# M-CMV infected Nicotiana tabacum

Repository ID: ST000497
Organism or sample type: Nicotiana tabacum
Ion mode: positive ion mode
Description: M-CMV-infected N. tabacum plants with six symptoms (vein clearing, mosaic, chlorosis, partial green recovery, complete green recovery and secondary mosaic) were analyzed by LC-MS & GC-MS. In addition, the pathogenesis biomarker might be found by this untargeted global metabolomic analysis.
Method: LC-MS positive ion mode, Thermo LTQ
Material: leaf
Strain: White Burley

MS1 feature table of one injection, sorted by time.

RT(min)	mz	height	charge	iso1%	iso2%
5.61	729.7	2.3e4	-	-	-
5.61	728.5	2.2e4	-	-	-
5.61	810.6	2.1e4	-	-	-
5.61	977.8	2.1e4	-	-	-
5.61	902.8	2.0e4	-	-	-
5.61	365.4	2.0e4	-	-	-
5.61	859.8	1.9e4	1	67	-
5.61	631.2	1.9e4	-	-	-
5.61	878.7	1.9e4	-	-	-
5.61	939.6	1.9e4	-	-	-
5.61	366.5	1.9e4	-	-	-
5.61	817.8	1.8e4	1	83	-
5.61	856.9	1.7e4	-	-	-
5.61	999.5	1.7e4	-	-	-
5.61	776.9	1.7e4	-	-	-
5.61	834.8	1.7e4	1	84	-
5.61	599.3	1.6e4	-	-	-
5.61	990.1	1.5e4	-	-	-
5.61	943.8	1.5e4	-	-	-
5.61	685.6	1.4e4	-	-	-
5.61	545.7	1.4e4	-	-	-
5.61	929.0	1.3e4	1	94	-
5.61	932.7	1.3e4	-	-	-
5.61	740.8	1.2e4	-	-	-
5.61	522.6	1.2e4	-	-	-
5.61	732.9	1.1e4	-	-	-
5.61	841.6	1.1e4	-	-	-
5.61	734.8	1.1e4	-	-	-
5.61	725.8	1.1e4	-	-	-
5.62	582.9	5.6e4	1	54	24
5.62	916.4	5.3e4	-	-	-
5.62	346.3	4.5e4	-	-	-
5.62	90.9	4.5e4	-	-	-
5.62	983.8	4.0e4	1	81	-
5.62	865.7	3.9e4	1	76	-
5.62	291.2	3.8e4	-	-	-
5.62	885.0	3.6e4	-	-	-
5.62	876.8	3.4e4	1	55	-
5.62	879.9	3.4e4	-	-	-
5.62	863.9	3.4e4	-	-	-
5.62	789.9	3.2e4	1	37	-
5.62	627.8	3.2e4	-	-	-
5.62	351.5	3.0e4	-	-	-
5.62	309.3	2.8e4	-	-	-
5.62	867.7	2.7e4	1	62	-
5.62	831.9	2.5e4	1	52	-
5.62	822.9	2.3e4	-	-	-
5.62	915.2	2.3e4	-	-	-
5.62	941.7	2.2e4	1	47	-
5.62	327.3	2.2e4	-	-	-
5.62	847.7	2.0e4	-	-	-
5.62	716.0	2.0e4	-	-	-
5.62	605.8	2.0e4	1	59	-
5.62	512.5	2.0e4	-	-	-
5.62	552.4	2.0e4	-	-	-
5.62	122.9	2.0e4	-	-	-
5.62	911.8	2.0e4	-	-	-
5.62	827.6	2.0e4	-	-	-
5.62	779.7	1.9e4	-	-	-
5.62	791.8	1.9e4	-	-	-
5.62	797.1	1.9e4	-	-	-
5.62	922.0	1.9e4	1	85	-
5.62	830.9	1.9e4	-	-	-
5.62	738.8	1.9e4	1	55	-
5.62	980.6	1.9e4	-	-	-
5.62	809.8	1.7e4	-	-	-
5.62	836.8	1.7e4	-	-	-
5.62	482.6	1.7e4	-	-	-
5.62	919.8	1.7e4	1	74	-
5.62	927.0	1.6e4	-	-	-
5.62	654.1	1.5e4	-	-	-
5.62	950.1	1.4e4	-	-	-
5.62	705.8	1.4e4	-	-	-
5.62	567.7	1.4e4	-	-	-
5.62	97.8	1.3e4	-	-	-
5.62	431.5	1.3e4	-	-	-
5.62	603.7	1.3e4	-	-	-
5.62	731.7	1.3e4	-	-	-
5.62	714.5	1.3e4	-	-	-
5.62	997.7	1.3e4	1	96	-
5.62	894.6	1.3e4	-	-	-
5.62	947.5	1.2e4	-	-	-
5.62	751.8	1.2e4	-	-	-
5.62	824.8	1.1e4	-	-	-
5.62	369.5	1.1e4	-	-	-
5.63	991.9	5.4e4	1	47	-
5.63	985.9	3.8e4	1	60	-
5.63	380.4	3.5e4	-	-	-
5.63	586.3	3.0e4	-	-	-
5.63	424.4	2.9e4	-	-	-
5.63	429.6	2.6e4	-	-	-
5.63	551.4	2.4e4	-	-	-
5.63	308.3	2.3e4	-	-	-
5.63	385.6	2.2e4	1	37	-
5.63	837.9	2.0e4	1	57	-
5.63	355.4	1.9e4	-	-	-
5.63	335.5	1.8e4	-	-	-
5.63	104.1	1.8e4	-	-	-
5.63	895.2	1.7e4	-	-	-
5.63	926.1	1.6e4	-	-	-
5.63	807.9	1.6e4	1	82	-
5.63	660.0	1.6e4	-	-	-
5.63	851.9	1.5e4	-	-	-
5.63	825.8	1.5e4	-	-	-
5.63	703.7	1.5e4	1	54	-
5.63	768.5	1.5e4	-	-	-
5.63	658.6	1.5e4	-	-	-
5.63	641.9	1.5e4	-	-	-
5.63	872.8	1.4e4	-	-	-
5.63	946.1	1.4e4	-	-	-
5.63	814.5	1.3e4	-	-	-
5.63	615.6	1.3e4	-	-	-
5.63	921.2	1.1e4	-	-	-
5.63	968.1	1.1e4	-	-	-
5.63	897.0	1.1e4	-	-	-
5.63	969.9	1.1e4	-	-	-
5.63	292.3	3.2e4	-	-	-
5.63	476.5	2.6e4	-	-	-
5.63	297.4	1.6e4	-	-	-
5.63	341.5	1.4e4	-	-	-
5.64	330.3	1.8e4	-	-	-
5.65	712.7	2.5e4	1	40	-
5.66	775.1	1.9e4	-	-	-
5.66	443.7	3.2e4	-	-	-
5.67	95.5	3.0e4	-	-	-
5.67	775.9	2.2e4	-	-	-
5.67	978.2	2.1e4	-	-	-
5.68	654.9	4.0e4	-	-	-
5.68	334.4	2.3e4	-	-	-
5.68	743.9	2.0e4	-	-	-
5.68	449.6	1.6e4	-	-	-
5.68	295.0	1.4e4	-	-	-
5.68	650.8	1.3e4	-	-	-
5.68	339.5	1.3e4	-	-	-
5.68	365.4	1.3e4	-	-	-
5.68	216.4	1.2e4	-	-	-
5.68	438.5	1.1e4	-	-	-
5.68	97.8	1.1e4	-	-	-
5.69	538.3	6.1e4	1	32	15
5.69	86.3	3.4e4	-	-	-
5.69	782.3	2.3e4	-	-	-
5.69	850.4	1.4e4	-	-	-
5.69	136.1	1.2e4	-	-	-
5.69	601.3	1.1e4	-	-	-
5.69	462.2	1.1e4	-	-	-
5.69	892.2	1.1e4	-	-	-
5.69	806.8	3.3e4	-	-	-
5.69	921.8	1.8e4	-	-	-
5.70	782.7	2.3e4	-	-	-
5.70	902.4	1.9e4	-	-	-
5.70	651.8	1.9e4	1	51	-
5.70	940.7	1.5e4	-	-	-
5.70	768.0	1.4e4	-	-	-
5.70	670.8	1.3e4	-	-	-
5.71	271.3	5.9e4	-	-	-
5.71	787.9	5.2e4	1	57	-
5.71	300.4	3.5e4	-	-	-
5.71	322.4	2.3e4	-	-	-
5.71	381.5	1.7e4	-	-	-
5.71	233.2	1.5e4	-	-	-
5.71	318.4	1.1e4	-	-	-
5.71	749.5	1.1e4	-	-	-
5.71	906.0	3.1e4	-	-	-
5.71	946.7	2.7e4	-	-	-
5.71	655.8	1.7e4	-	-	-
5.71	766.0	1.5e4	-	-	-
5.71	646.3	1.3e4	-	-	-
5.71	857.8	1.1e4	-	-	-
5.72	601.5	6.0e4	1	39	-
5.72	907.8	6.0e4	1	71	-
5.72	422.3	2.9e4	-	-	-
5.72	806.2	2.6e4	-	-	-
5.72	877.9	2.3e4	-	-	-
5.72	600.6	2.2e4	-	-	-
5.72	815.9	2.2e4	-	-	-
5.72	955.9	2.1e4	-	-	-
5.72	874.7	2.1e4	1	56	-
5.72	893.8	2.0e4	1	66	-
5.72	805.0	1.8e4	-	-	-
5.72	347.3	1.8e4	-	-	-
5.72	919.9	1.7e4	1	74	-
5.72	288.5	1.5e4	-	-	-
5.72	584.6	1.4e4	-	-	-
5.72	884.0	1.2e4	-	-	-
5.72	644.7	1.1e4	1	58	-
5.73	832.1	5.0e4	-	-	-
5.73	825.8	5.0e4	1	62	-
5.73	305.4	4.6e4	-	-	-
5.73	608.4	3.3e4	-	-	-
5.73	757.6	2.7e4	-	-	-
5.73	687.3	2.6e4	1	61	-
5.73	824.0	2.5e4	-	-	-
5.73	105.9	2.3e4	-	-	-
5.73	957.8	2.2e4	-	-	-
5.73	895.8	2.0e4	1	81	-
5.73	676.9	2.0e4	-	-	-
5.73	122.2	1.9e4	-	-	-
5.73	803.8	1.7e4	-	-	-
5.73	309.4	1.7e4	-	-	-
5.73	273.3	1.7e4	1	25	-
5.73	898.0	1.6e4	-	-	-
5.73	179.5	1.6e4	-	-	-
5.73	641.9	1.4e4	-	-	-
5.73	931.7	1.4e4	-	-	-
5.73	936.8	1.4e4	-	-	-
5.73	657.2	1.4e4	-	-	-
5.73	565.7	1.3e4	-	-	-
5.73	281.3	1.2e4	-	-	-
5.73	605.8	1.1e4	-	-	-
5.74	702.6	5.0e4	1	60	-
5.74	161.0	4.0e4	-	-	-
5.74	947.7	3.6e4	-	-	-
5.74	904.8	2.6e4	-	-	-
5.74	705.2	2.5e4	-	-	-
5.74	357.4	2.4e4	-	-	-
5.74	569.6	2.3e4	-	-	-
5.74	824.4	2.2e4	-	-	-
5.74	991.9	2.2e4	-	-	-
5.74	989.9	2.0e4	1	74	-
5.74	922.2	1.9e4	-	-	-
5.74	965.7	1.9e4	-	-	-
5.74	626.2	1.7e4	-	-	-
5.74	317.3	1.6e4	-	-	-
5.74	844.8	1.4e4	-	-	-
5.74	987.7	1.4e4	-	-	-
5.74	358.5	1.2e4	-	-	-
5.74	900.5	1.2e4	-	-	-
5.74	942.6	1.1e4	1	84	-
5.74	169.1	1.1e4	-	-	-
5.74	717.7	1.1e4	-	-	-
5.74	745.8	3.2e4	1	58	-
5.74	822.8	1.6e4	-	-	-
5.74	186.1	1.2e4	-	-	-
5.74	739.9	1.2e4	-	-	-
5.74	643.8	1.1e4	-	-	-
5.75	975.8	5.1e4	1	63	-
5.75	827.7	4.2e4	-	-	-
5.75	448.2	2.0e4	-	-	-
5.75	669.8	1.6e4	-	-	-
5.75	859.8	1.3e4	-	-	-
5.75	316.4	1.2e4	-	-	-
5.75	856.6	1.1e4	-	-	-
5.76	834.4	4.8e4	1	67	-
5.76	833.3	3.8e4	-	-	-
5.76	885.1	3.5e4	-	-	-
5.76	599.5	3.3e4	-	-	-
5.76	905.6	2.8e4	-	-	-
5.76	970.1	2.8e4	-	-	-
5.76	568.6	2.7e4	-	-	-
5.76	792.7	2.7e4	-	-	-
5.76	906.9	2.6e4	-	-	-
5.76	610.4	2.6e4	-	-	-
5.76	854.0	2.6e4	1	70	-
5.76	624.5	2.3e4	1	47	-
5.76	861.7	2.2e4	-	-	-
5.76	892.6	2.1e4	-	-	-
5.76	164.3	2.0e4	-	-	-
5.76	938.8	2.0e4	-	-	-
5.76	823.1	1.9e4	-	-	-
5.76	579.1	1.9e4	-	-	-
5.76	929.6	1.9e4	1	59	-
5.76	598.3	1.8e4	-	-	-
5.76	612.4	1.8e4	-	-	-
5.76	838.6	1.8e4	-	-	-
5.76	638.6	1.7e4	-	-	-
5.76	613.5	1.6e4	-	-	-
5.76	324.5	1.5e4	-	-	-
5.76	932.2	1.5e4	-	-	-
5.76	971.5	1.4e4	-	-	-
5.76	925.8	1.4e4	-	-	-
5.76	129.1	1.4e4	-	-	-
5.76	944.7	1.3e4	-	-	-
5.76	581.7	1.3e4	-	-	-
5.76	668.8	1.2e4	-	-	-
5.76	135.1	1.2e4	-	-	-
5.76	920.7	1.1e4	-	-	-
5.76	540.8	1.1e4	-	-	-
5.76	286.6	1.1e4	-	-	-
5.76	882.0	4.8e4	-	-	-
5.76	913.9	4.6e4	-	-	-
5.76	863.8	3.5e4	-	-	-
5.76	879.9	3.4e4	-	-	-
5.76	761.9	2.7e4	-	-	-
5.76	845.3	2.6e4	1	58	-
5.76	611.6	2.3e4	-	-	-
5.76	488.7	2.2e4	-	-	-
5.76	819.7	1.9e4	-	-	-
5.76	740.7	1.9e4	1	57	-
5.76	982.1	1.8e4	-	-	-
5.76	810.6	1.8e4	-	-	-
5.76	674.5	1.6e4	-	-	-
5.76	747.4	1.5e4	-	-	-
5.76	592.6	1.4e4	-	-	-
5.76	899.1	1.1e4	-	-	-
5.76	593.7	1.1e4	-	-	-
5.77	677.7	5.5e4	1	61	-
5.77	979.9	4.9e4	-	-	-
5.77	369.4	3.8e4	1	30	-
5.77	633.7	3.6e4	-	-	-
5.77	721.0	3.1e4	-	-	-
5.77	791.9	3.0e4	-	-	-
5.77	975.1	3.0e4	-	-	-
5.77	489.2	2.7e4	-	-	-
5.77	967.0	2.5e4	-	-	-
5.77	812.7	2.5e4	-	-	-
5.77	743.2	2.1e4	-	-	-
5.77	935.8	2.0e4	-	-	-
5.77	945.8	2.0e4	-	-	-
5.77	295.1	1.9e4	-	-	-
5.77	989.0	1.9e4	-	-	-
5.77	591.7	1.8e4	-	-	-
5.77	563.7	1.7e4	-	-	-
5.77	714.6	1.6e4	-	-	-
5.77	802.9	1.3e4	-	-	-
5.77	899.8	1.3e4	-	-	-
5.77	582.6	1.3e4	-	-	-
5.77	627.7	1.2e4	-	-	-
5.77	858.1	1.1e4	-	-	-
5.78	679.8	4.7e4	-	-	-
5.78	749.8	4.4e4	1	72	-
5.78	974.7	3.7e4	-	-	-
5.78	763.0	2.7e4	-	-	-
5.78	603.7	2.6e4	-	-	-
5.78	964.6	2.2e4	-	-	-
5.78	745.4	2.1e4	-	-	-
5.78	691.1	1.9e4	-	-	-
5.78	789.8	1.9e4	1	75	-
5.78	433.4	1.9e4	-	-	-
5.78	567.8	1.7e4	-	-	-
5.78	572.2	1.6e4	-	-	-
5.78	934.6	1.5e4	-	-	-
5.78	926.8	1.4e4	-	-	-
5.78	319.4	1.4e4	-	-	-
5.78	696.2	1.2e4	-	-	-
5.78	649.8	1.2e4	-	-	-
5.78	608.0	1.2e4	-	-	-
5.78	673.8	1.2e4	-	-	-
5.78	656.5	1.7e4	-	-	-
5.78	968.6	1.7e4	-	-	-
5.78	399.6	1.5e4	-	-	-
5.78	706.9	1.4e4	-	-	-
5.78	417.4	1.3e4	-	-	-
5.78	415.4	1.1e4	-	-	-
5.79	601.6	4.0e4	-	-	-
5.79	917.3	3.5e4	-	-	-
5.79	629.8	2.1e4	-	-	-
5.79	955.7	1.4e4	1	84	-
5.79	661.5	1.2e4	-	-	-
5.79	707.9	1.2e4	-	-	-
5.80	973.8	3.3e4	-	-	-
5.80	883.0	2.8e4	-	-	-
5.80	744.5	2.5e4	-	-	-
5.80	923.0	1.7e4	1	65	-
5.80	835.7	1.5e4	-	-	-
5.80	860.5	1.2e4	-	-	-
5.81	163.2	5.7e4	-	-	-
5.81	228.3	5.6e4	-	-	-
5.81	974.1	3.3e4	-	-	-
5.81	88.0	2.9e4	-	-	-
5.81	408.2	2.8e4	-	-	-
5.81	981.0	2.8e4	-	-	-
5.81	185.2	2.6e4	-	-	-
5.81	914.8	2.6e4	-	-	-
5.81	780.8	2.6e4	-	-	-
5.81	901.7	1.9e4	-	-	-
5.81	623.7	1.6e4	-	-	-
5.81	920.0	1.6e4	-	-	-
5.81	210.2	1.6e4	-	-	-
5.81	950.9	1.5e4	-	-	-
5.81	858.9	1.4e4	-	-	-
5.81	585.7	1.4e4	-	-	-
5.81	628.6	1.4e4	-	-	-
5.81	105.0	1.3e4	-	-	-
5.81	566.8	1.3e4	-	-	-
5.81	665.5	1.2e4	-	-	-
5.81	972.3	1.2e4	-	-	-
5.81	516.4	1.1e4	-	-	-
5.81	817.6	1.1e4	-	-	-
5.81	114.1	1.1e4	-	-	-
5.81	129.1	1.1e4	-	-	-
5.81	82.9	1.1e4	-	-	-
5.81	325.4	1.1e4	-	-	-
5.81	208.2	1.1e4	-	-	-
5.81	977.8	5.0e4	1	45	-
5.81	609.6	3.5e4	1	43	-
5.81	909.0	3.3e4	-	-	-
5.81	597.7	2.7e4	-	-	-
5.81	862.8	2.6e4	1	79	-
5.81	848.9	2.6e4	-	-	-
5.81	996.5	1.7e4	-	-	-
5.81	842.8	1.2e4	1	85	-
5.81	584.6	1.2e4	-	-	-
5.81	954.5	1.2e4	-	-	-
5.81	930.1	1.1e4	-	-	-
5.81	922.6	1.1e4	-	-	-
5.81	197.3	1.1e4	-	-	-
5.82	340.6	5.2e4	1	31	-
5.82	598.7	2.4e4	-	-	-
5.82	997.6	2.1e4	1	58	-
5.82	824.5	2.0e4	-	-	-
